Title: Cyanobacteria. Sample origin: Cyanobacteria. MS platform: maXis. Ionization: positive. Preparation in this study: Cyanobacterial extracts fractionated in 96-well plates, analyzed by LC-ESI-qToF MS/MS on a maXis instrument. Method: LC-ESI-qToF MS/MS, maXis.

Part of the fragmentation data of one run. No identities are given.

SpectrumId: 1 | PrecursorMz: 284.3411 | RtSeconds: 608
mz | Height
----- | -----
268.290 | 1000
200.205 | 778
219.992 | 778
266.283 | 765
187.086 | 728
216.919 | 630
247.254 | 630
170.189 | 617
50.034 | 605
155.161 | 605
168.979 | 605
64.922 | 580
147.091 | 580
174.860 | 580
242.142 | 580
94.117 | 568
144.010 | 568
168.139 | 568
171.063 | 568
112.108 | 555
186.175 | 555
210.890 | 555
211.136 | 555
237.995 | 555
243.923 | 555
71.972 | 543
112.902 | 543
182.186 | 543

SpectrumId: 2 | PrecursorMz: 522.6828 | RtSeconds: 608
mz | Height
----- | -----
413.275 | 1000
520.585 | 977
519.344 | 659
270.313 | 625
186.884 | 546
467.020 | 546
130.160 | 500
301.757 | 500
314.846 | 500
485.368 | 500
391.276 | 489
408.753 | 477
488.326 | 466
475.371 | 455
485.048 | 455
226.953 | 443
330.105 | 443
456.823 | 432
448.111 | 420
520.351 | 420
214.072 | 409
253.874 | 409
455.378 | 409
223.215 | 398
318.870 | 398
321.120 | 398
320.861 | 364

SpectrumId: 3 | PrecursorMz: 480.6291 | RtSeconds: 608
mz | Height
----- | -----
413.257 | 1000
478.323 | 821
477.322 | 632
381.334 | 526
477.360 | 526
478.526 | 473
275.044 | 453
370.894 | 432
314.814 | 421
308.169 | 389
419.013 | 389
451.805 | 389
478.387 | 379
223.025 | 368
433.144 | 368

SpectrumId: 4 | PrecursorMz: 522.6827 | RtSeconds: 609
mz | Height
----- | -----
520.581 | 1000
270.316 | 522
184.886 | 459
254.279 | 333
412.412 | 314
271.317 | 302
494.076 | 302
216.918 | 283
238.908 | 283
356.913 | 277
413.265 | 270
388.856 | 264
405.962 | 258
386.830 | 245
392.085 | 245
445.181 | 245
221.749 | 239
355.301 | 239
418.851 | 239
451.370 | 239
464.508 | 239
486.035 | 239
282.109 | 233
459.807 | 233
239.908 | 226
214.151 | 220
360.312 | 220
252.880 | 176

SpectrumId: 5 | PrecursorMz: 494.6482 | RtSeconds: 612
mz | Height
----- | -----
226.951 | 1000
492.550 | 482
242.282 | 382
288.920 | 359
492.112 | 268
424.903 | 255
492.507 | 255
492.420 | 250
266.139 | 245
387.690 | 245
480.072 | 236
241.226 | 232
243.208 | 232
381.294 | 223
240.266 | 205
427.286 | 205
281.811 | 200
197.796 | 196
362.918 | 196
453.785 | 196
271.324 | 191
396.771 | 191
454.788 | 191
465.833 | 191
357.890 | 186
491.822 | 186
438.782 | 182
469.250 | 182

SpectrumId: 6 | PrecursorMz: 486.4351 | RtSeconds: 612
mz | Height
----- | -----
484.364 | 1000
374.227 | 833
483.368 | 686
483.300 | 559
133.082 | 510
446.007 | 500
480.696 | 490
268.263 | 471
262.109 | 461
216.918 | 451
482.723 | 451
459.242 | 441
359.246 | 431
479.288 | 431
274.727 | 421
200.949 | 412
248.137 | 392
430.348 | 392
269.955 | 382
280.886 | 372
283.202 | 363
108.976 | 353
226.948 | 353
252.874 | 353
397.771 | 353
216.124 | 343
223.120 | 343
371.254 | 343

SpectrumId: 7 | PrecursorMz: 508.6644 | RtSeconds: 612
mz | Height
----- | -----
306.892 | 1000
439.138 | 970
505.423 | 940
371.154 | 865
113.130 | 776
199.097 | 776
226.946 | 746
506.563 | 716
284.282 | 686
489.819 | 627
364.809 | 612
481.268 | 612
270.311 | 597
465.262 | 597
220.931 | 567
372.174 | 567
301.134 | 552
294.817 | 537
453.791 | 537
493.458 | 537
505.320 | 537
106.902 | 522
238.922 | 522

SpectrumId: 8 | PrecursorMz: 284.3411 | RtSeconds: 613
mz | Height
----- | -----
220.875 | 1000
263.142 | 932
249.273 | 915
130.126 | 882
266.289 | 831
98.095 | 763
261.903 | 763
97.100 | 729
183.195 | 729
174.997 | 678
202.912 | 644

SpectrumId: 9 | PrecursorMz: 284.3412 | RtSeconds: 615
mz | Height
----- | -----
244.875 | 1000
282.289 | 704
136.883 | 654
114.077 | 630
98.097 | 617
266.280 | 593
58.032 | 568
261.889 | 531
151.818 | 519
267.157 | 494
219.204 | 469
243.876 | 469
219.995 | 457
249.254 | 457
140.842 | 444
245.882 | 432

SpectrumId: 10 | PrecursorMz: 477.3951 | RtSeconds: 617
mz | Height
----- | -----
475.332 | 1000
185.890 | 515
409.139 | 495
158.962 | 464
475.244 | 464
242.281 | 453
474.298 | 453
140.063 | 443
397.786 | 433
263.129 | 423
392.895 | 423
474.367 | 423
417.416 | 402
426.981 | 402
463.396 | 392
306.894 | 381
218.889 | 361

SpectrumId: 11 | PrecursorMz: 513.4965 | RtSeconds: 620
mz | Height
----- | -----
226.950 | 1000
511.324 | 742
158.969 | 605
413.267 | 588
511.352 | 532
304.942 | 476
473.321 | 476
472.001 | 451
306.897 | 427
379.918 | 411
510.340 | 387
511.576 | 387
435.454 | 371
359.824 | 355
499.789 | 355
119.142 | 339
316.136 | 339
428.344 | 339
441.154 | 339
442.878 | 339
471.085 | 339
510.854 | 339
511.250 | 339
378.901 | 331
420.856 | 331
472.784 | 331
362.362 | 323
476.986 | 323

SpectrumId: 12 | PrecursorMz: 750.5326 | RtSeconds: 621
mz | Height
----- | -----
709.383 | 1000
710.384 | 768
711.379 | 396
226.949 | 182
712.383 | 179
693.358 | 129
495.576 | 114
747.534 | 101
695.348 | 95
163.112 | 82
693.430 | 81
747.854 | 79
158.965 | 75
352.844 | 73
413.269 | 73
694.362 | 73
709.314 | 73
401.200 | 72
226.881 | 70
748.865 | 70
353.151 | 68
389.275 | 68
714.610 | 68
653.354 | 65
135.002 | 64
554.267 | 64
616.757 | 64
329.242 | 62

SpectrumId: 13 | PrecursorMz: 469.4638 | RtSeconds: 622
mz | Height
----- | -----
466.530 | 1000
467.537 | 690
184.892 | 59
242.283 | 57
467.841 | 41
451.454 | 40
447.900 | 39
200.951 | 38
370.927 | 38
466.817 | 37
466.968 | 37
241.779 | 37
412.454 | 37
435.388 | 36
391.402 | 35
467.783 | 34
229.816 | 34
391.276 | 34
399.042 | 33
360.320 | 32
467.298 | 32
91.960 | 31
437.369 | 31
466.452 | 31
151.147 | 31
165.085 | 31
213.237 | 31
252.074 | 31

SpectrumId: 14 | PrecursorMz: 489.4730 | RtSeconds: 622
mz | Height
----- | -----
487.361 | 1000
158.968 | 649
451.351 | 639
216.919 | 619
478.782 | 525
260.243 | 515
203.096 | 495
351.148 | 484
463.773 | 484
265.062 | 464
486.359 | 464
183.105 | 453
285.256 | 443
173.107 | 402
463.842 | 392
179.117 | 371
344.287 | 371
430.376 | 371
487.439 | 371
343.194 | 361
407.289 | 361
486.504 | 330

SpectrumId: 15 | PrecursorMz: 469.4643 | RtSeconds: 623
mz | Height
----- | -----
466.533 | 1000
467.536 | 667
467.782 | 69
226.951 | 57
467.278 | 45
242.281 | 44
467.414 | 44
184.889 | 42
456.014 | 42
466.399 | 40
427.281 | 39
361.327 | 38
423.328 | 37
463.460 | 37
332.808 | 36
362.990 | 36
462.214 | 36
226.251 | 35
466.980 | 35
215.255 | 35
436.381 | 35
173.083 | 34
378.686 | 34
435.372 | 34
459.902 | 34
362.933 | 33
449.969 | 33
467.322 | 33

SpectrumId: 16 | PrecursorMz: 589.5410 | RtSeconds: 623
mz | Height
----- | -----
184.888 | 1000
555.808 | 496
171.064 | 487
184.914 | 487
186.086 | 470
456.836 | 470
366.296 | 443
519.346 | 443
270.271 | 435
414.765 | 409
463.299 | 409
298.271 | 374
587.515 | 374
386.851 | 365
510.320 | 357
158.952 | 348
405.227 | 348
285.278 | 339
405.283 | 339
415.276 | 339
62.044 | 330
199.091 | 330
226.943 | 330
586.422 | 330
389.867 | 322
554.373 | 322
356.899 | 313
400.856 | 313

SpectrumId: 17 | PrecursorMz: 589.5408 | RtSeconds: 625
mz | Height
----- | -----
320.858 | 1000
272.248 | 691
252.881 | 660
217.084 | 598
216.091 | 526
226.949 | 526
586.468 | 526
589.541 | 526
373.672 | 505
156.074 | 484
244.121 | 484
519.337 | 484
523.477 | 474
553.881 | 464
453.781 | 454
216.914 | 443
332.186 | 443
440.145 | 443
587.574 | 443
587.828 | 443
587.435 | 433
317.949 | 423
397.845 | 423
463.305 | 423
116.107 | 402
451.047 | 402
454.842 | 402
279.187 | 392

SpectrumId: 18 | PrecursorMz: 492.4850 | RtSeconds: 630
mz | Height
----- | -----
270.243 | 1000
271.245 | 175
242.283 | 136
298.272 | 108
226.219 | 85
242.208 | 53
288.922 | 52
370.885 | 48
489.298 | 47
243.211 | 46
377.781 | 40
240.886 | 39
251.032 | 39
489.822 | 38
468.060 | 37
292.164 | 35
401.434 | 35
270.149 | 34
472.372 | 34
345.965 | 32
432.195 | 32
158.959 | 31

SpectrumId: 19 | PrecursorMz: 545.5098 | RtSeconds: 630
mz | Height
----- | -----
419.269 | 1000
543.382 | 819
226.954 | 764
297.220 | 750
361.195 | 681
219.183 | 667
293.134 | 653
308.881 | 653
479.244 | 639
527.022 | 639
543.345 | 639
334.170 | 625
441.328 | 625
127.046 | 611
199.046 | 611
538.954 | 597
473.843 | 583
199.091 | 569
444.171 | 556
487.425 | 556
263.134 | 528
339.837 | 528
542.855 | 528
155.062 | 514
418.267 | 514
494.729 | 514
537.241 | 514
543.424 | 514

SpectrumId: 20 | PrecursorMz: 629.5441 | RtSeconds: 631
mz | Height
----- | -----
226.953 | 1000
362.918 | 406
220.934 | 400
184.887 | 345
270.241 | 333
429.934 | 321
350.123 | 315
86.109 | 303
613.788 | 303
627.430 | 297
314.849 | 291
498.902 | 291
299.090 | 285
158.972 | 279
339.004 | 279
90.977 | 273
226.216 | 273
492.404 | 273
354.752 | 267
551.365 | 267
625.654 | 267
218.921 | 255
456.792 | 255
260.080 | 248
301.224 | 248
303.120 | 248
434.888 | 248
293.141 | 242

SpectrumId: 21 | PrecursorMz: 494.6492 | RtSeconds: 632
mz | Height
----- | -----
492.401 | 1000
270.242 | 295
226.951 | 190
492.547 | 129
227.129 | 125
271.244 | 114
326.304 | 99
226.209 | 84
242.211 | 82
224.873 | 58
302.285 | 56
415.908 | 54
366.166 | 54
489.791 | 49
243.211 | 47
298.269 | 47
382.307 | 46
272.247 | 44
451.359 | 44
158.962 | 44
122.061 | 43
454.807 | 42
179.880 | 41
164.142 | 40
288.922 | 40
453.787 | 40
476.311 | 40
334.159 | 39

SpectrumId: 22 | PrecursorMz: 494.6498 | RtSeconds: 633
mz | Height
----- | -----
492.399 | 1000
226.950 | 440
270.244 | 320
362.924 | 191
270.317 | 147
242.278 | 116
243.287 | 109
271.244 | 105
453.781 | 97
492.548 | 95
327.306 | 89
489.812 | 81
492.806 | 80
267.159 | 76
347.109 | 72
254.283 | 69
186.017 | 67
214.181 | 67
335.153 | 64
162.941 | 61
87.868 | 60
185.887 | 60
359.144 | 60
223.271 | 59
312.332 | 59
491.406 | 59
381.310 | 56
471.878 | 56

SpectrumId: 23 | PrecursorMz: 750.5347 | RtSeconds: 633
mz | Height
----- | -----
709.380 | 1000
711.380 | 610
710.384 | 552
712.383 | 268
713.392 | 79
693.346 | 73
226.950 | 60
362.925 | 55
242.927 | 42
653.324 | 40
696.349 | 38
747.845 | 36
694.356 | 36

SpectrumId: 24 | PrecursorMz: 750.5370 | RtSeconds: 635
mz | Height
----- | -----
709.380 | 1000
711.381 | 393
710.384 | 382
712.380 | 190
713.385 | 68
693.351 | 61
226.950 | 49
750.528 | 33

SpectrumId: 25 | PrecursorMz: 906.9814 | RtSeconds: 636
mz | Height
----- | -----
226.951 | 1000
430.912 | 257
702.855 | 207
158.962 | 199
362.924 | 187
770.851 | 169
634.875 | 160
492.392 | 147
566.886 | 127
498.901 | 114
810.780 | 105
389.918 | 94
567.906 | 89
589.779 | 89
446.876 | 85
903.634 | 83
525.350 | 82
768.820 | 80
293.962 | 78
679.791 | 78
381.289 | 77
837.167 | 75
844.605 | 75
298.982 | 73
510.846 | 72
838.860 | 72
841.260 | 72
244.924 | 70

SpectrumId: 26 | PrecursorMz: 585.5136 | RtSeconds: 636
mz | Height
----- | -----
226.954 | 1000
246.862 | 855
583.401 | 737
537.572 | 684
583.902 | 645
193.116 | 632
566.296 | 632
316.202 | 619
338.246 | 592
500.370 | 592
528.955 | 579
253.874 | 566
582.398 | 566
277.139 | 540
488.994 | 540
559.083 | 540
216.952 | 526
243.124 | 526
377.189 | 526
582.494 | 526
150.067 | 513
158.965 | 513
547.394 | 513
553.893 | 513
580.703 | 513
128.014 | 500
175.954 | 500
429.097 | 500

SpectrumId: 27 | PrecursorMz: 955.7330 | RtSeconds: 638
mz | Height
----- | -----
242.929 | 1000
226.949 | 920
463.863 | 920
472.925 | 810
937.261 | 777
771.638 | 762
786.084 | 746
192.133 | 730
174.944 | 714
751.188 | 714
175.142 | 698
295.230 | 698
694.708 | 698
525.324 | 682
875.792 | 682
384.952 | 667
731.454 | 667
908.718 | 667
228.945 | 651
630.786 | 651
207.969 | 635
391.277 | 635
408.225 | 635
446.801 | 635
243.938 | 619
362.934 | 619
619.278 | 619
338.946 | 603

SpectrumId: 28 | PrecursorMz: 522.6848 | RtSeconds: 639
mz | Height
----- | -----
520.398 | 1000
270.313 | 574
184.886 | 569
250.142 | 549
520.584 | 505
271.312 | 381
320.867 | 366
388.844 | 322
199.237 | 312
520.318 | 267
243.167 | 262
226.950 | 252
488.806 | 238
188.110 | 233
251.145 | 233
188.985 | 228
253.890 | 228
185.887 | 213
325.855 | 213
354.820 | 213
408.280 | 213
482.315 | 213
278.141 | 208
385.889 | 208
490.307 | 208
406.398 | 203
444.771 | 203
242.287 | 198

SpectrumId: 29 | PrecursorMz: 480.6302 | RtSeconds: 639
mz | Height
----- | -----
335.149 | 1000
478.271 | 933
478.777 | 917
228.259 | 867
431.376 | 833
337.156 | 800
209.078 | 767
158.967 | 700
223.152 | 700
351.898 | 700
256.297 | 683
362.914 | 667
173.104 | 650
348.431 | 633
463.456 | 633
317.141 | 617
464.508 | 617
177.083 | 600
203.136 | 600
420.112 | 600
219.171 | 583
226.947 | 583
303.122 | 583
440.369 | 583
441.295 | 550
478.528 | 533
478.344 | 483

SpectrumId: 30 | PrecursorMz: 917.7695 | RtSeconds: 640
mz | Height
----- | -----
527.299 | 1000
749.426 | 968
415.172 | 895
471.238 | 804
694.364 | 588
693.358 | 544
731.409 | 426
805.486 | 391
750.430 | 356
528.302 | 337
751.434 | 326
226.953 | 268
732.423 | 265
472.247 | 247
583.359 | 244
416.180 | 239
163.109 | 197
639.427 | 186
806.504 | 186
563.230 | 161
619.288 | 160
219.177 | 153
149.062 | 147
529.320 | 137
638.300 | 128
365.192 | 125
205.125 | 123
843.538 | 119

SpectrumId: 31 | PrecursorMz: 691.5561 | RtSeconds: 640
mz | Height
----- | -----
689.492 | 1000
251.091 | 956
226.950 | 795
205.083 | 628
233.078 | 613
688.471 | 547
632.415 | 489
579.314 | 474
484.962 | 453
519.288 | 423
298.924 | 416
180.072 | 401
403.214 | 401
384.342 | 394
184.885 | 379
252.099 | 379
389.851 | 365
509.510 | 365
280.155 | 350
284.806 | 350
328.879 | 350
601.791 | 350
242.922 | 343
612.466 | 343
147.083 | 336
374.311 | 336
456.834 | 328
635.441 | 328

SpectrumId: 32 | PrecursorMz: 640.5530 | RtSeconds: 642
mz | Height
----- | -----
235.128 | 1000
390.838 | 899
243.176 | 865
636.421 | 847
512.344 | 813
201.999 | 797
547.799 | 797
498.911 | 780
135.052 | 763
283.252 | 763
301.209 | 746
158.959 | 729
217.137 | 712
546.454 | 712
637.963 | 712
243.937 | 695
542.335 | 695
596.943 | 695
592.154 | 678
322.865 | 661
432.205 | 661
540.663 | 661
606.894 | 661
611.383 | 661
269.944 | 644
306.893 | 644
435.755 | 644
255.259 | 627

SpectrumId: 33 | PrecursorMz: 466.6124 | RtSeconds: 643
mz | Height
----- | -----
206.002 | 1000
378.268 | 885
393.313 | 885
192.006 | 869
283.828 | 869
115.107 | 852
243.288 | 787
252.873 | 787
226.949 | 754
324.964 | 754
280.726 | 738
202.900 | 721
464.184 | 721
158.963 | 705
242.281 | 689
449.088 | 689
464.510 | 689
341.180 | 672
129.985 | 656
174.936 | 656
457.788 | 656
427.355 | 606
428.370 | 606
390.331 | 574

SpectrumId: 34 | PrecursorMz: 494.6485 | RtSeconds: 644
mz | Height
----- | -----
226.951 | 1000
492.539 | 316
362.923 | 277
270.314 | 247
242.278 | 158
471.794 | 154
270.242 | 153
492.464 | 122
486.269 | 105
147.117 | 104
353.254 | 102
445.892 | 102
411.350 | 94
427.276 | 92
297.185 | 87
442.268 | 87
489.799 | 85
51.016 | 83
171.111 | 83
216.920 | 83
305.786 | 81
318.801 | 81
364.796 | 81
428.313 | 81
452.361 | 81
430.909 | 79
237.113 | 77
360.332 | 77

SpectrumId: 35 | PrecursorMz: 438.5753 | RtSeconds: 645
mz | Height
----- | -----
242.284 | 1000
398.261 | 676
214.253 | 649
401.377 | 637
139.151 | 623
337.265 | 623
371.155 | 623
270.313 | 598
422.820 | 598
236.130 | 545
302.991 | 545
315.162 | 519
299.960 | 507
321.864 | 507
436.158 | 494
238.912 | 481
268.301 | 481
247.015 | 468
329.211 | 468
232.891 | 455

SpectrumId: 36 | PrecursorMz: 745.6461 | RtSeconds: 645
mz | Height
----- | -----
709.379 | 1000
710.383 | 178
615.388 | 123
693.345 | 55
226.946 | 36
711.389 | 32

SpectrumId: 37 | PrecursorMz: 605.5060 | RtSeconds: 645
mz | Height
----- | -----
603.407 | 1000
321.129 | 422
603.452 | 378
493.286 | 351
226.952 | 342
535.225 | 236
207.066 | 231
347.780 | 231
186.226 | 227
305.184 | 222
249.124 | 218
351.237 | 218
339.263 | 209
603.574 | 209
63.895 | 204
277.135 | 204
415.936 | 204
489.320 | 200
165.081 | 196
310.842 | 191
437.214 | 191
536.349 | 191
546.440 | 191
193.196 | 182
226.805 | 182
509.762 | 182
204.781 | 178
222.112 | 178

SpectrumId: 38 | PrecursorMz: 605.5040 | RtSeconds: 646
mz | Height
----- | -----
493.278 | 1000
225.073 | 745
603.412 | 745
603.461 | 739
494.276 | 527
433.245 | 442
151.072 | 412
377.192 | 412
226.946 | 406
602.509 | 382
381.152 | 376
538.962 | 351
468.969 | 339
226.081 | 327
602.373 | 327
382.160 | 321
268.132 | 315
382.203 | 315
420.785 | 309
200.109 | 303
420.291 | 297
442.872 | 297
486.744 | 291
519.269 | 291
282.318 | 285
545.388 | 285
200.856 | 273
347.380 | 273

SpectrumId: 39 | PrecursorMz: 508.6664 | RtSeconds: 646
mz | Height
----- | -----
312.803 | 1000
123.086 | 833
306.896 | 833
488.766 | 819
192.779 | 764
282.315 | 667
184.890 | 653
487.270 | 639
505.306 | 639
233.070 | 625
478.259 | 625
242.274 | 611
308.902 | 611
388.842 | 570
489.426 | 570
465.154 | 556
469.788 | 556
505.337 | 542
226.955 | 528
324.222 | 528
346.792 | 528
453.799 | 528
469.402 | 528
207.983 | 514
439.156 | 514
441.286 | 514
489.822 | 514
313.275 | 500

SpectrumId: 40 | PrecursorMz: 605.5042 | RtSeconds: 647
mz | Height
----- | -----
603.458 | 1000
493.278 | 950
603.406 | 646
225.074 | 414
226.949 | 376
179.066 | 370
494.275 | 360
545.380 | 339
362.917 | 270
433.252 | 260
207.067 | 235
602.454 | 207
417.694 | 201
124.126 | 197
382.146 | 194
445.276 | 188
470.787 | 185
332.217 | 179
337.201 | 176
404.918 | 169
482.527 | 169
266.961 | 163
276.197 | 163
602.423 | 163
161.060 | 160
135.039 | 157
312.706 | 157
472.342 | 157

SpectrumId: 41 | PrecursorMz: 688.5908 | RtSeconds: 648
mz | Height
----- | -----
251.092 | 1000
685.435 | 604
686.445 | 466
252.093 | 390
631.412 | 369
226.947 | 338
576.356 | 317
187.071 | 262
579.314 | 245
325.163 | 238
519.290 | 221
686.507 | 221
628.459 | 217
629.477 | 217
516.328 | 214
554.783 | 200
252.884 | 197
233.096 | 190
269.101 | 190
473.316 | 186
593.906 | 186
341.277 | 183
375.334 | 183
632.454 | 183
158.965 | 179
167.024 | 172
220.967 | 169
251.777 | 169

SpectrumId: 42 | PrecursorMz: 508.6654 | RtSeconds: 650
mz | Height
----- | -----
487.785 | 1000
191.990 | 966
158.967 | 882
271.310 | 882
194.913 | 831
506.363 | 763
505.343 | 729
506.576 | 729
306.899 | 712
308.007 | 712
440.166 | 712
449.101 | 712
415.779 | 678
441.290 | 678
453.769 | 678
464.957 | 661
488.255 | 661
256.293 | 644
272.084 | 644
428.945 | 644
469.292 | 644
494.538 | 644
209.127 | 627
261.783 | 627
379.811 | 627
479.457 | 627
367.417 | 610
491.449 | 610

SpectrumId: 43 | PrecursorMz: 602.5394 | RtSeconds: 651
mz | Height
----- | -----
225.076 | 1000
433.253 | 607
545.377 | 582
207.063 | 445
226.953 | 358
189.052 | 320
179.069 | 308
493.280 | 305
600.419 | 265
161.059 | 254
347.222 | 202
133.061 | 191
208.073 | 189
490.316 | 154
321.134 | 141
197.082 | 134
489.316 | 134
381.154 | 126
299.143 | 124
434.264 | 116
599.459 | 111
600.376 | 103
365.969 | 102
430.914 | 100
494.276 | 100
599.400 | 100
117.074 | 86
439.344 | 86

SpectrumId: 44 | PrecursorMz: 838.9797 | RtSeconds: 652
mz | Height
----- | -----
226.949 | 1000
566.883 | 250
702.857 | 235
430.911 | 230
158.960 | 218
362.923 | 181
770.835 | 149
567.895 | 126
498.939 | 124
634.868 | 116
703.859 | 114
800.324 | 112
605.425 | 105
498.906 | 100
265.295 | 97
835.607 | 92
227.953 | 90
129.094 | 88
328.918 | 88
161.011 | 76
638.269 | 76
175.792 | 71
553.510 | 71
602.450 | 71
454.213 | 69
522.748 | 69
569.957 | 69
771.951 | 69

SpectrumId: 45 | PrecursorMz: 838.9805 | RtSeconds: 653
mz | Height
----- | -----
226.951 | 1000
430.910 | 610
566.888 | 551
702.861 | 522
362.923 | 311
388.856 | 182
158.963 | 159
294.943 | 142
770.862 | 133
703.865 | 122
635.869 | 120
634.870 | 107
200.957 | 101
498.896 | 96
554.514 | 94
740.085 | 94
613.689 | 86
332.916 | 82
187.115 | 79
411.355 | 79
536.775 | 79
706.983 | 79
257.126 | 77
364.964 | 77
837.391 | 77
605.395 | 73
243.965 | 71
409.251 | 71

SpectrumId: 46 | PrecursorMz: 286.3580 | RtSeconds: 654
mz | Height
----- | -----
205.238 | 1000
284.332 | 985
228.233 | 716
269.168 | 716
197.254 | 701
266.289 | 701
268.225 | 657
213.889 | 597
262.881 | 597
159.018 | 567
216.923 | 567
261.894 | 567
223.132 | 552
268.300 | 552
202.879 | 522
284.295 | 507
284.177 | 492

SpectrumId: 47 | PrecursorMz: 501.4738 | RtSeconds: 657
mz | Height
----- | -----
226.951 | 1000
158.962 | 168
227.952 | 106
184.887 | 99
362.923 | 96
388.855 | 95
294.941 | 92
252.875 | 85
499.356 | 79
260.123 | 70
390.265 | 70
441.302 | 70
253.902 | 69
321.858 | 69
430.903 | 66
243.123 | 63
298.978 | 63
386.866 | 63
239.176 | 62
320.865 | 62
436.353 | 60
185.216 | 59
204.857 | 59
340.371 | 59
457.949 | 57
158.998 | 55
278.135 | 55
498.391 | 55

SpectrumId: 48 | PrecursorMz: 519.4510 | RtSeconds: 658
mz | Height
----- | -----
408.254 | 1000
270.311 | 831
271.322 | 771
516.424 | 771
377.404 | 699
316.169 | 590
381.293 | 578
441.314 | 578
110.038 | 566
158.960 | 566
298.245 | 554
363.329 | 554
422.885 | 554
501.309 | 542
517.388 | 542
257.245 | 530
277.141 | 530
343.259 | 530
232.134 | 506
378.085 | 506
516.356 | 506
286.836 | 494
334.272 | 494
382.941 | 482
517.333 | 482
505.466 | 470
263.129 | 458
449.225 | 458

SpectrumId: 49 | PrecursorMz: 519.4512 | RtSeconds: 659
mz | Height
----- | -----
407.238 | 1000
270.313 | 949
517.376 | 859
207.132 | 590
271.318 | 444
516.403 | 416
480.300 | 371
408.452 | 337
441.296 | 337
123.115 | 320

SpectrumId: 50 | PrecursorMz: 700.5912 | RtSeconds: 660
mz | Height
----- | -----
430.913 | 1000
226.949 | 770
640.448 | 389
320.147 | 383
498.900 | 361
158.962 | 256
528.329 | 246
362.927 | 240
256.134 | 193
274.140 | 193
566.885 | 178
669.947 | 168
303.134 | 152
228.140 | 150
292.155 | 145
302.136 | 145
416.202 | 135
698.487 | 123
397.775 | 121
529.335 | 117
189.837 | 109
431.913 | 109
669.502 | 109
229.153 | 102
520.391 | 102
376.807 | 100
499.906 | 98
697.672 | 94

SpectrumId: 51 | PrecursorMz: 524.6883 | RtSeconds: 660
mz | Height
----- | -----
522.595 | 1000
521.368 | 63
320.864 | 32
